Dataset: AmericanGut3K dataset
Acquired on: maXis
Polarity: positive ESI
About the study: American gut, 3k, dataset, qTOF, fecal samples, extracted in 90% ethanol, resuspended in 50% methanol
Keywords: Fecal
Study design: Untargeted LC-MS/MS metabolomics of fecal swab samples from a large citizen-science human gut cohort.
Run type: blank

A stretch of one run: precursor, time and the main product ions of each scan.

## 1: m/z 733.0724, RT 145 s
Product m/z	norm. int.
115.041	16
131.003	17
149.012	16
201.009	16
302.200	17
354.422	22
377.024	27
385.456	20
402.265	27
488.885	19
490.911	24
528.240	22
537.429	20
552.506	16
561.822	20
581.701	19
602.026	32
622.043	61
624.016	22
642.138	20
644.013	100
685.049	16

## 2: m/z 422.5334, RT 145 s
Product m/z	norm. int.
97.976	23
104.984	22
131.003	69
149.012	100
167.021	50
197.972	22
204.974	20
241.037	22
247.938	35
251.072	18
254.933	19
267.944	18
289.948	20
291.132	20
329.965	25
351.960	21
373.964	31
377.021	61
377.076	18
386.022	22
387.802	18
393.966	20

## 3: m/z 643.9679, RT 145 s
Product m/z	norm. int.
207.893	42
228.911	38
288.966	40
300.751	79
335.171	63
340.743	33
353.809	42
373.971	56
417.887	38
456.923	71
477.900	90
478.464	69
480.200	52
503.035	33
514.773	54
528.985	42
532.983	38
548.105	71
579.377	100
632.237	50
641.510	54

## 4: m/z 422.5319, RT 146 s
Product m/z	norm. int.
116.984	58
131.001	96
132.005	25
133.997	27
149.010	49
167.027	74
168.025	24
169.024	27
194.926	26
248.926	28
267.873	25
267.940	36
283.112	25
285.113	28
306.016	37
343.204	28
343.956	24
377.022	100
380.972	32
392.029	23
397.027	55
415.993	30

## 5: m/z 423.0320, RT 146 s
Product m/z	norm. int.
89.061	13
99.118	8
131.002	54
149.012	31
167.019	8
169.015	9
185.035	9
191.877	8
215.986	10
252.931	9
288.926	9
290.935	10
297.991	10
322.918	10
337.188	9
365.007	13
372.046	10
377.016	100
385.477	10
385.721	11
386.028	10
397.971	13

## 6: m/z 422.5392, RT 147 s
Product m/z	norm. int.
98.973	12
131.002	31
149.012	21
151.014	11
167.023	32
229.923	26
239.153	8
246.922	20
250.302	8
265.894	8
305.148	13
327.994	9
328.942	10
352.945	13
361.354	10
372.952	9
376.456	16
376.763	10
377.014	100
386.019	23
397.027	14
415.976	10

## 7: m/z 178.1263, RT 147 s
Product m/z	norm. int.
91.054	11
100.995	13
114.063	11
118.979	7
119.002	9
119.048	8
121.038	12
127.982	11
130.965	8
131.000	14
135.081	10
149.012	36
155.974	11
167.021	25
168.020	8
178.122	100

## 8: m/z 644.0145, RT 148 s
Product m/z	norm. int.
159.081	14
213.989	18
290.927	8
298.940	8
375.420	10
376.863	9
388.923	6
391.667	17
415.110	7
420.876	7
422.902	8
424.800	8
430.706	6
441.513	10
517.436	8
524.063	11
536.958	8
623.224	8
644.015	100

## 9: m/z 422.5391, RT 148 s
Product m/z	norm. int.
131.002	94
149.010	100
150.017	36
151.016	20
167.022	59
223.044	22
227.926	51
246.917	27
269.037	20
288.937	41
292.936	27
334.013	21
339.914	31
351.962	23
375.220	24
376.019	22
377.019	81
379.439	28
385.013	25
386.042	42
397.035	22
414.003	24

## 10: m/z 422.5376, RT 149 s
Product m/z	norm. int.
112.989	21
131.002	70
142.083	23
149.012	93
167.021	75
225.933	19
285.951	24
287.957	21
288.930	20
302.093	24
304.966	19
308.984	24
309.953	26
311.947	26
324.981	22
329.932	23
330.020	23
351.954	20
371.968	21
377.017	100
386.028	27
397.961	20

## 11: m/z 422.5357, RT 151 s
Product m/z	norm. int.
100.992	16
131.003	30
134.996	20
149.011	41
167.022	23
171.014	15
231.962	15
265.947	12
290.955	13
311.947	14
315.955	13
331.006	19
349.965	14
353.963	12
361.233	13
363.159	20
376.732	22
377.020	100
378.006	16
385.949	13
386.028	28
420.991	12

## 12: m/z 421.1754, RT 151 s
Product m/z	norm. int.
86.977	16
112.991	18
130.998	32
149.012	65
167.026	31
212.918	10
226.012	17
270.000	12
280.984	13
290.950	19
329.963	13
345.172	13
362.918	14
365.833	13
371.966	12
376.110	14
376.779	18
377.016	100
386.026	46
398.047	17
401.298	11
421.171	59

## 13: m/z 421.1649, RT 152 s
Product m/z	norm. int.
131.001	43
149.012	23
167.020	39
221.939	11
245.932	15
247.916	13
248.863	9
249.980	9
267.980	10
287.723	18
311.995	11
330.920	16
342.949	14
349.061	11
353.962	12
372.423	11
377.016	72
381.127	14
386.022	17
389.026	13
414.976	10
421.167	100

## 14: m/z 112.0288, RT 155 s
Product m/z	norm. int.
75.006	13
78.999	8
82.970	5
84.015	77
90.017	16
93.021	100
97.024	21
99.020	55
107.014	9
108.025	8
112.029	70

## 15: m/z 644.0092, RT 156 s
Product m/z	norm. int.
131.003	6
228.837	5
236.929	6
257.099	7
325.922	9
365.068	7
371.306	6
435.882	5
441.206	11
450.779	6
468.860	7
475.173	6
506.922	9
509.896	6
513.883	5
522.306	10
554.961	7
604.625	9
644.009	100

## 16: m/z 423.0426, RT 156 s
Product m/z	norm. int.
131.002	63
134.996	28
149.012	41
151.007	27
167.019	57
206.909	28
221.946	31
229.956	27
238.067	27
244.125	32
266.972	30
284.953	38
329.001	27
331.950	35
349.975	41
376.414	28
377.017	100
386.014	30
393.929	26
400.779	47
415.971	26
421.160	31

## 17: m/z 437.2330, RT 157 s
Product m/z	norm. int.
118.089	8
133.089	9
231.025	7
241.073	5
263.979	7
298.975	6
312.867	9
315.842	6
323.918	8
325.973	9
327.932	9
334.989	7
338.035	12
345.167	6
347.922	8
354.813	7
355.891	5
360.846	7
376.429	9
385.882	6
417.264	9
437.236	100

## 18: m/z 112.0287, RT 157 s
Product m/z	norm. int.
75.000	3
82.980	13
84.015	32
90.017	8
93.021	100
97.023	5
99.021	27
100.021	5
102.024	5
112.027	51

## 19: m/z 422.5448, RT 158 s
Product m/z	norm. int.
131.001	48
149.015	91
167.026	41
168.025	25
222.964	20
229.918	37
243.935	18
245.922	24
276.922	19
309.966	22
310.122	20
311.950	19
326.089	22
346.925	19
349.231	20
350.935	20
352.934	18
375.966	25
376.693	23
376.737	18
377.016	100
393.975	27

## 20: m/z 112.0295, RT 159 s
Product m/z	norm. int.
82.981	6
84.015	20
93.020	100
95.016	7
99.021	36
105.960	5
106.029	6
112.029	80

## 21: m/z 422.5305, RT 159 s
Product m/z	norm. int.
101.060	12
130.998	21
149.014	34
167.023	41
168.992	13
183.121	11
185.952	16
223.056	17
267.949	12
287.948	14
310.021	15
310.960	12
311.019	16
341.227	11
349.161	13
377.018	100
377.062	17
377.319	13
379.858	12
385.746	13
386.019	24
397.014	11

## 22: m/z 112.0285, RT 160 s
Product m/z	norm. int.
75.010	16
75.047	2
84.017	14
87.002	4
88.953	2
88.982	4
90.015	10
93.020	61
93.107	2
94.024	6
95.080	4
97.019	4
98.006	3
99.019	37
102.026	12
103.022	3
103.044	6
106.034	5
107.019	3
112.028	100

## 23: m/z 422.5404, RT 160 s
Product m/z	norm. int.
131.002	83
138.992	35
149.012	100
167.022	75
185.035	31
185.954	33
196.921	34
208.931	30
216.973	30
249.899	31
250.921	37
254.923	35
267.939	47
273.022	39
311.950	31
376.423	51
376.718	34
377.022	42
377.288	51
386.023	97
397.031	52
397.992	33

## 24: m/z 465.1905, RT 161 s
Product m/z	norm. int.
131.010	12
137.022	7
141.988	11
149.018	10
151.013	11
164.971	8
319.019	7
323.998	8
352.804	7
363.900	7
365.986	10
376.449	12
382.027	8
392.906	7
399.225	7
407.193	40
407.260	8
408.939	8
412.677	7
456.000	9
460.780	7
465.192	100

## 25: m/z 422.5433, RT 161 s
Product m/z	norm. int.
131.001	93
131.956	25
149.012	90
150.018	29
167.022	56
193.114	26
229.911	23
244.924	34
245.907	27
245.934	46
246.924	52
247.156	30
247.922	23
296.977	24
301.263	23
311.940	22
328.955	25
329.958	25
331.100	22
377.020	100
386.017	88
396.945	28

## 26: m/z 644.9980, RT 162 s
Product m/z	norm. int.
224.975	61
254.887	45
265.021	41
293.292	57
344.883	45
395.970	48
396.046	52
413.978	52
420.459	52
434.840	48
470.909	82
478.932	41
483.937	55
484.898	64
520.007	70
539.612	86
544.003	39
555.873	100
588.933	36
604.965	36
617.724	41

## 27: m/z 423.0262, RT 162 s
Product m/z	norm. int.
98.974	28
131.002	27
149.014	71
166.999	21
167.033	25
188.964	20
223.928	19
227.927	24
247.914	19
247.940	20
292.932	23
297.996	22
331.953	31
355.962	21
367.033	29
376.743	29
377.020	100
379.170	24
386.020	46
393.413	21
413.974	40
416.976	20

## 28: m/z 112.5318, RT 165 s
Product m/z	norm. int.
75.011	8
76.049	2
84.017	21
93.021	100
99.020	36
100.023	3
106.026	3

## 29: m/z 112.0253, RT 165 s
Product m/z	norm. int.
74.976	4
75.010	7
81.011	6
84.015	15
90.013	7
93.021	100
99.023	16
102.027	16
103.093	7
108.025	7

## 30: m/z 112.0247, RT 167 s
Product m/z	norm. int.
75.009	6
75.045	5
84.014	23
88.950	7
93.020	100
94.021	7
99.019	39
100.989	3
106.016	14
112.028	79

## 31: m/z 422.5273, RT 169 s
Product m/z	norm. int.
98.982	41
118.998	23
131.000	100
133.085	20
149.009	76
150.977	19
167.023	19
186.989	21
189.945	22
210.961	24
228.932	21
244.907	19
254.799	20
288.932	27
289.948	33
290.928	39
306.850	24
329.005	33
353.960	24
377.014	54
377.179	21
386.011	22

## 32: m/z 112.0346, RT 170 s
Product m/z	norm. int.
84.014	13
84.041	8
89.935	4
89.985	4
90.012	5
90.041	3
92.987	4
93.020	100
94.018	6
97.015	5
99.021	47
106.027	5

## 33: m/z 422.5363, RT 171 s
Product m/z	norm. int.
130.880	20
130.986	15
131.002	42
149.009	68
151.005	15
167.022	88
168.001	13
186.000	19
226.898	16
246.919	32
247.913	13
249.033	13
270.917	14
320.921	26
338.007	13
339.988	14
341.273	20
376.742	14
377.020	100
377.234	20
387.783	14
397.027	15

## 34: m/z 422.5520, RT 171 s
Product m/z	norm. int.
131.002	18
149.015	62
167.022	27
191.958	16
212.913	12
227.921	11
232.970	13
247.931	15
292.929	15
304.970	10
329.913	13
331.074	10
331.954	11
342.026	10
350.352	15
363.159	11
368.092	16
376.732	10
377.016	100
385.035	11
386.018	13
397.025	23

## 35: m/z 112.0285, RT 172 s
Product m/z	norm. int.
75.013	5
75.042	2
84.016	8
88.020	6
89.002	4
89.999	3
92.999	4
93.021	100
97.009	4
97.022	8
98.007	5
99.022	53
99.088	5
102.024	12
103.014	6
108.027	3
112.028	88

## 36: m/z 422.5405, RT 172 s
Product m/z	norm. int.
112.989	25
126.972	12
130.997	19
149.012	47
167.023	51
212.985	16
219.044	12
230.890	15
245.931	33
250.905	12
268.949	13
288.954	13
289.786	15
291.946	12
313.009	13
364.952	12
375.739	12
376.310	20
376.726	16
377.019	100
392.042	13
411.987	12

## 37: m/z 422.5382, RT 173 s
Product m/z	norm. int.
131.003	82
149.015	100
167.019	25
169.030	16
209.040	15
223.048	31
243.951	25
266.976	20
274.818	16
288.930	30
289.946	17
302.990	24
327.007	16
333.958	15
363.171	16
373.963	21
376.782	19
377.023	52
377.234	20
381.468	17
386.018	23
411.993	16

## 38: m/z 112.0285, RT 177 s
Product m/z	norm. int.
81.059	5
82.981	6
84.017	17
90.016	13
90.947	5
93.020	87
99.021	57
100.994	6
103.142	4
112.030	100

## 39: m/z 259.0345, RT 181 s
Product m/z	norm. int.
99.044	8
117.073	6
131.002	32
145.036	7
149.016	100
150.989	14
158.928	8
158.969	9
162.999	10
166.974	24
167.021	37
184.988	62
185.038	10
186.984	10
202.995	28
223.049	72

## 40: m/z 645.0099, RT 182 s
Product m/z	norm. int.
165.027	54
249.852	68
284.940	56
291.127	78
358.882	51
369.148	100
372.862	59
411.296	46
492.956	56
553.062	44
559.540	80
605.031	39
622.783	46
643.150	49

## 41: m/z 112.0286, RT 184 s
Product m/z	norm. int.
75.011	12
75.034	3
82.980	3
84.017	13
90.014	5
90.050	5
90.099	5
92.992	4
93.021	100
93.043	2
93.064	2
97.022	6
99.020	43
99.135	4
101.961	2
106.032	6
108.025	4
112.028	88

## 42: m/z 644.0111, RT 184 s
Product m/z	norm. int.
151.011	7
201.041	8
229.010	6
283.119	7
292.841	8
305.960	15
330.904	9
348.173	8
381.376	8
415.900	9
419.051	7
440.090	11
445.171	7
447.931	9
459.876	8
516.732	8
526.872	8
534.989	7
551.196	8
551.666	7
641.296	8
644.014	100

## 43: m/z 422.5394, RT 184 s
Product m/z	norm. int.
82.988	27
112.990	31
131.001	100
132.009	22
149.010	66
155.091	22
163.134	24
167.020	53
185.026	31
223.052	46
245.938	50
289.944	35
295.940	25
309.695	25
310.953	24
321.971	28
331.148	25
358.937	32
377.021	87
378.017	29
382.673	23
397.030	25

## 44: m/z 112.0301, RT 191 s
Product m/z	norm. int.
75.009	10
84.015	13
90.017	4
93.020	100
97.024	5
99.020	22
100.934	3
102.009	3
103.026	4
112.029	51

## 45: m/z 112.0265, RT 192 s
Product m/z	norm. int.
75.010	5
76.046	3
84.015	21
84.087	5
93.020	100
98.006	5
99.020	47
102.029	7
106.026	5
107.028	5
112.029	77

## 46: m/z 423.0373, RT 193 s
Product m/z	norm. int.
98.976	13
131.001	48
149.012	100
150.956	14
167.026	45
246.920	26
252.917	14
274.933	12
282.968	13
287.950	32
289.942	16
293.976	13
317.996	23
328.919	12
331.952	17
344.078	12
361.998	15
377.020	73
394.966	21
397.042	17
406.042	15
413.988	16

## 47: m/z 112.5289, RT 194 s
Product m/z	norm. int.
75.012	7
84.015	20
90.016	23
93.020	100
99.021	40
100.895	5
102.015	6
103.023	11
109.020	5

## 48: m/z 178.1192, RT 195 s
Product m/z	norm. int.
91.057	29
100.993	22
107.043	33
119.049	15
129.099	18
131.002	59
137.018	19
140.012	32
149.013	100
149.091	22
167.026	20

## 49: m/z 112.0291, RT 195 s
Product m/z	norm. int.
74.975	3
75.010	5
75.043	3
81.012	5
84.016	15
84.081	2
90.018	8
93.020	63
97.024	3
98.977	2
99.021	30
100.991	4
103.023	2
103.110	3
106.032	12
106.961	2
108.958	3
112.029	100

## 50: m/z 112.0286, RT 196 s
Product m/z	norm. int.
75.009	2
75.041	2
81.010	4
84.015	21
88.002	3
90.015	3
90.949	2
92.913	2
93.021	86
95.017	4
97.028	7
98.008	7
99.020	38
102.029	6
103.021	7
106.029	4
108.025	3
112.029	100

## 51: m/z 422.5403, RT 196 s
Product m/z	norm. int.
86.094	26
119.002	27
130.999	100
149.012	68
151.069	21
167.022	29
191.952	21
243.949	24
247.942	36
267.941	35
270.981	23
274.927	28
300.213	27
309.958	34
332.941	23
333.940	23
353.948	28
373.977	24
376.728	24
377.018	71
396.475	30
415.969	24

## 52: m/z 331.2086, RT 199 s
Product m/z	norm. int.
116.077	7
122.069	10
131.008	6
190.970	11
191.031	7
227.200	10
249.159	11
250.126	5
250.950	6
252.870	6
285.102	8
304.812	7
311.201	5
329.159	5
329.186	22
331.213	100

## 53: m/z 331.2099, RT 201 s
Product m/z	norm. int.
133.036	2
136.077	4
162.987	2
170.012	4
185.162	2
191.930	2
222.103	3
227.190	3
229.013	3
239.952	2
252.952	3
255.013	2
267.001	3
313.136	2
329.195	21
331.208	100

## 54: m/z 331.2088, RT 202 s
Product m/z	norm. int.
80.947	3
131.002	4
186.912	3
189.115	3
191.130	5
196.006	3
221.034	4
221.998	6
222.039	4
237.059	5
238.020	3
268.963	5
290.825	4
292.944	6
307.188	3
327.229	3
329.194	18
331.207	100

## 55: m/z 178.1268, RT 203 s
Product m/z	norm. int.
98.968	6
125.016	6
130.997	21
133.037	12
134.997	8
149.010	8
150.012	8
150.899	9
155.970	7
156.070	9
178.123	100

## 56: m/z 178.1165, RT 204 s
Product m/z	norm. int.
87.933	34
91.055	50
112.031	32
116.975	15
119.054	99
131.001	23
135.082	24
149.015	55
154.986	26
167.022	100

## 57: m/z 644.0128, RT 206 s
Product m/z	norm. int.
149.012	18
178.916	7
273.191	7
310.281	5
344.976	8
413.174	8
487.328	6
572.772	4
616.025	5
622.032	7
629.090	8
644.016	100

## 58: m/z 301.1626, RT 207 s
Product m/z	norm. int.
115.037	9
133.088	15
137.068	8
160.974	8
169.022	8
191.191	5
193.953	8
197.124	9
201.029	7
246.025	9
262.895	8
263.254	11
281.034	14
282.083	8
285.117	8
296.190	8
301.165	100

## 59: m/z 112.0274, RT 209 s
Product m/z	norm. int.
75.008	9
84.016	33
85.012	7
88.971	6
89.034	7
90.939	7
93.020	100
93.111	9
94.048	7
99.019	17
100.997	6
102.025	20
106.029	7
112.030	61

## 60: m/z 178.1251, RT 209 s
Product m/z	norm. int.
119.043	8
131.003	8
149.010	18
166.995	5
167.024	15
168.026	7
178.122	100

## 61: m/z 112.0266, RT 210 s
Product m/z	norm. int.
75.010	4
81.013	5
84.015	10
90.015	6
90.949	3
91.017	2
93.021	100
98.946	3
99.021	32
102.029	4
103.024	8
106.036	4
112.028	79

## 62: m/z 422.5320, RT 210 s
Product m/z	norm. int.
113.952	13
131.001	100
149.011	36
167.023	56
167.940	13
227.938	15
245.932	15
246.917	20
247.937	13
251.103	13
254.985	17
279.701	14
301.873	14
303.166	16
311.945	13
312.931	16
331.963	15
336.955	15
338.976	14
351.959	19
377.019	60
397.028	39

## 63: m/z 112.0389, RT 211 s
Product m/z	norm. int.
75.008	6
82.980	4
84.017	49
86.974	4
93.021	100
98.947	4
99.021	50
102.027	6
103.017	5
